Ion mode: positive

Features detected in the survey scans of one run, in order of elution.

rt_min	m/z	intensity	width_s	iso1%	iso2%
11.40	636.209	1.4e1	8	-	-
11.41	633.218	3.0e1	5	-	-
11.41	288.641	2.7e1	6	-	-
11.41	128.958	2.0e1	5	-	-
11.41	601.268	1.8e1	3	-	-
11.41	278.632	1.1e1	2	-	-
11.42	635.216	4.8e1	7	-	-
11.42	542.340	3.3e1	6	-	-
11.42	261.231	2.3e1	4	-	-
11.42	522.881	1.6e1	6	-	-
11.42	410.201	9.1e0	5	-	-
11.42	558.187	1.9e1	6	-	-
11.42	111.988	1.1e1	10	-	-
11.43	130.974	1.5e1	17	-	-
11.45	336.277	4.4e1	12	-	-
11.46	412.228	3.4e1	6	-	-
11.46	241.892	1.3e1	4	-	-
11.46	465.276	1.0e1	5	-	-
11.47	482.329	2.4e1	4	-	-
11.47	617.264	1.2e1	4	-	-
11.47	636.233	9.1e0	4	-	-
11.48	532.362	4.3e1	7	-	-
11.49	488.269	3.2e1	4	-	-
11.49	111.523	1.7e1	3	-	-
11.49	302.994	9.1e0	5	-	-
11.49	406.194	9.1e0	7	-	-
11.50	546.372	4.6e1	5	-	-
11.50	563.196	1.6e1	9	-	-
11.50	113.021	1.5e1	10	-	-
11.50	561.409	1.4e1	5	-	-
11.50	545.287	1.0e1	3	-	-
11.51	560.391	3.8e1	9	-	-
11.51	497.329	3.3e1	6	-	-
11.52	261.229	5.2e1	6	-	-
11.52	460.297	1.8e1	8	-	-
11.52	112.520	1.2e1	4	-	-
11.53	111.526	2.0e1	3	-	-
11.53	515.325	1.3e1	5	-	-
11.53	597.310	5.3e1	12	-	-
11.54	158.970	2.8e1	7	-	-
11.54	635.224	2.1e1	9	-	-
11.54	569.246	2.0e1	4	-	-
11.56	115.974	2.6e1	15	-	-
11.57	338.294	2.2e1	4	-	-
11.57	229.056	1.3e1	3	-	-
11.57	100.018	1.0e1	9	-	-
11.58	597.321	4.7e1	7	-	-
11.58	505.264	2.8e1	6	-	-
11.58	568.225	1.6e1	3	-	-
11.58	182.987	2.1e1	3	-	-
11.58	471.256	1.9e1	6	-	-
11.58	982.561	8.1e0	5	-	-
11.59	507.286	3.2e1	4	-	-
11.59	580.300	2.5e1	8	-	-
11.59	650.223	1.1e1	5	-	-
11.60	224.000	1.2e1	7	-	-
11.61	261.238	2.7e1	3	-	-
11.61	130.977	1.1e1	7	-	-
11.61	309.213	1.0e1	5	-	-
11.61	633.225	9.1e0	6	-	-
11.62	102.101	1.1e1	6	-	-
11.63	155.003	1.8e1	6	-	-
11.63	165.997	1.3e1	3	-	-
11.63	114.976	9.1e0	4	-	-
11.64	159.979	9.1e0	10	-	-
11.64	130.965	1.2e1	5	-	-
11.65	165.997	1.3e1	3	-	-
11.65	569.258	1.3e1	4	-	-
11.66	508.299	1.3e1	7	-	-
11.66	366.375	1.0e1	3	-	-
11.66	576.266	1.0e1	6	-	-
11.67	537.310	5.0e1	3	-	-
11.67	597.319	3.6e1	9	-	-
11.67	112.521	1.9e1	24	-	-
11.67	113.023	1.7e1	5	-	-
11.69	115.970	2.7e1	13	-	-
11.72	155.008	1.3e1	3	-	-
11.73	113.971	4.3e1	45	-	-
11.73	144.988	1.2e1	2	-	-
11.74	489.276	4.2e1	14	-	-
11.74	113.969	3.9e1	6	-	-
11.75	186.976	2.9e1	6	-	-
11.75	156.993	1.3e1	10	-	-
11.75	117.964	9.2e0	5	-	-
11.75	497.342	2.8e1	4	-	-
11.75	354.286	2.5e1	4	-	-
11.76	507.281	2.5e1	7	28	-
11.77	128.955	1.8e1	7	-	-
11.77	101.074	1.2e1	5	-	-
11.77	149.953	1.0e1	5	-	-
11.78	478.318	1.2e1	5	-	-
11.79	158.968	3.5e1	11	-	-
11.80	279.242	4.7e1	4	-	-
11.80	155.000	2.3e1	5	-	-
11.80	523.309	2.2e1	4	-	-
11.80	140.960	8.5e0	5	-	-
11.81	471.272	1.5e1	6	-	-
11.82	110.022	3.3e1	16	-	-
11.82	102.098	1.2e1	11	-	-
11.83	130.973	1.4e1	9	-	-
